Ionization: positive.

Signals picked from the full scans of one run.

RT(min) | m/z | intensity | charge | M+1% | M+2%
0.70 | 386.896 | 8.4e1 | - | - | -
0.71 | 640.838 | 5.5e2 | - | - | -
0.71 | 638.838 | 4.5e2 | - | - | -
0.71 | 639.842 | 4.3e2 | - | - | -
0.71 | 641.833 | 4.1e2 | - | - | -
0.71 | 111.012 | 3.6e2 | - | - | -
0.71 | 382.909 | 3.4e2 | - | - | -
0.71 | 642.832 | 3.0e2 | - | - | -
0.71 | 671.790 | 3.0e2 | 1 | 64 | -
0.71 | 254.935 | 2.9e2 | 1 | 30 | 18
0.71 | 213.911 | 2.7e2 | - | - | -
0.71 | 670.790 | 2.6e2 | - | - | -
0.71 | 225.982 | 2.5e2 | 1 | 21 | -
0.71 | 224.986 | 2.4e2 | - | - | -
0.71 | 413.862 | 2.4e2 | - | - | -
0.71 | 183.961 | 2.3e2 | - | - | -
0.71 | 268.940 | 2.1e2 | - | - | -
0.71 | 184.958 | 2.0e2 | - | - | -
0.71 | 643.826 | 1.7e2 | - | - | -
0.71 | 524.872 | 1.3e2 | - | - | -
0.71 | 231.922 | 1.2e2 | - | - | -
0.71 | 270.936 | 1.1e2 | - | - | -
0.71 | 410.901 | 1.1e2 | - | - | -
0.71 | 527.850 | 1.0e2 | - | - | -
0.71 | 269.939 | 1.0e2 | - | - | -
0.71 | 412.902 | 9.7e1 | - | - | -
0.71 | 613.840 | 9.5e1 | - | - | -
0.71 | 610.845 | 9.1e1 | - | - | -
0.71 | 611.845 | 8.3e1 | - | - | -
0.71 | 498.871 | 8.1e1 | - | - | -
0.72 | 110.003 | 8.0e2 | - | - | -
0.72 | 182.958 | 5.3e2 | - | - | -
0.72 | 112.010 | 3.8e2 | - | - | -
0.72 | 669.793 | 2.8e2 | - | - | -
0.72 | 224.988 | 2.4e2 | - | - | -
0.72 | 384.907 | 2.3e2 | - | - | -
0.72 | 114.992 | 2.0e2 | - | - | -
0.72 | 383.909 | 1.8e2 | - | - | -
0.72 | 128.023 | 1.5e2 | - | - | -
0.72 | 201.973 | 1.4e2 | - | - | -
0.72 | 151.037 | 1.4e2 | - | - | -
0.72 | 415.856 | 1.2e2 | - | - | -
0.72 | 612.840 | 9.3e1 | - | - | -
0.72 | 755.795 | 8.8e1 | - | - | -
0.72 | 700.737 | 8.1e1 | - | - | -
0.72 | 702.742 | 7.8e1 | - | - | -
0.73 | 202.967 | 1.5e2 | 1 | 21 | -
0.73 | 385.900 | 1.2e2 | - | - | -
0.73 | 526.866 | 1.1e2 | - | - | -
0.73 | 214.912 | 9.6e1 | - | - | -
0.73 | 112.973 | 9.5e1 | - | - | -
0.73 | 441.846 | 8.2e1 | - | - | -
0.74 | 140.964 | 2.6e2 | - | - | -
0.74 | 299.892 | 1.2e2 | - | - | -
0.78 | 274.866 | 3.9e2 | - | - | -
0.78 | 528.719 | 1.4e2 | - | - | -
0.78 | 358.821 | 9.6e1 | - | - | -
0.78 | 444.771 | 9.3e1 | - | - | -
0.79 | 290.834 | 2.3e3 | - | - | -
0.79 | 292.836 | 7.9e2 | - | - | -
0.79 | 542.698 | 4.2e2 | - | - | -
0.79 | 380.750 | 3.7e2 | - | - | -
0.79 | 544.696 | 2.6e2 | - | - | -
0.79 | 124.927 | 1.9e2 | - | - | -
0.79 | 364.776 | 1.9e2 | - | - | -
0.79 | 634.606 | 1.7e2 | - | - | -
0.79 | 784.529 | 1.5e2 | - | - | -
0.79 | 868.483 | 1.4e2 | - | - | -
0.79 | 786.531 | 1.2e2 | - | - | -
0.79 | 206.878 | 1.5e3 | - | - | -
0.79 | 122.926 | 1.0e3 | - | - | -
0.79 | 208.882 | 5.0e2 | - | - | -
0.79 | 374.790 | 1.1e2 | - | - | -
0.80 | 212.843 | 6.4e2 | - | - | -
0.80 | 944.428 | 8.6e1 | - | - | -
0.82 | 222.026 | 2.6e2 | - | - | -
0.82 | 175.119 | 2.5e2 | - | - | -
0.82 | 204.868 | 2.4e2 | - | - | -
0.83 | 185.030 | 6.7e2 | - | - | -
0.83 | 171.016 | 5.8e2 | - | - | -
0.84 | 184.071 | 2.4e2 | - | - | -
0.84 | 133.063 | 1.4e2 | - | - | -
0.84 | 105.115 | 1.2e2 | - | - | -
0.85 | 258.101 | 2.5e2 | - | - | -
0.85 | 148.058 | 6.1e2 | - | - | -
0.85 | 130.049 | 5.7e2 | - | - | -
0.85 | 147.077 | 3.8e2 | - | - | -
0.85 | 102.061 | 1.6e2 | - | - | -
0.86 | 215.015 | 3.1e2 | - | - | -
0.86 | 104.074 | 1.9e2 | - | - | -
0.87 | 219.022 | 1.9e2 | - | - | -
0.89 | 455.088 | 9.3e2 | - | - | -
0.89 | 138.056 | 3.9e2 | - | - | -
0.89 | 457.087 | 1.7e2 | - | - | -
0.91 | 427.073 | 1.1e2 | - | - | -
0.92 | 490.152 | 3.0e2 | - | - | -
0.92 | 724.141 | 1.3e2 | - | - | -
0.93 | 348.052 | 1.2e3 | 1 | 18 | -
0.93 | 543.096 | 6.4e2 | 1 | 22 | 16
0.93 | 276.110 | 4.9e2 | - | - | -
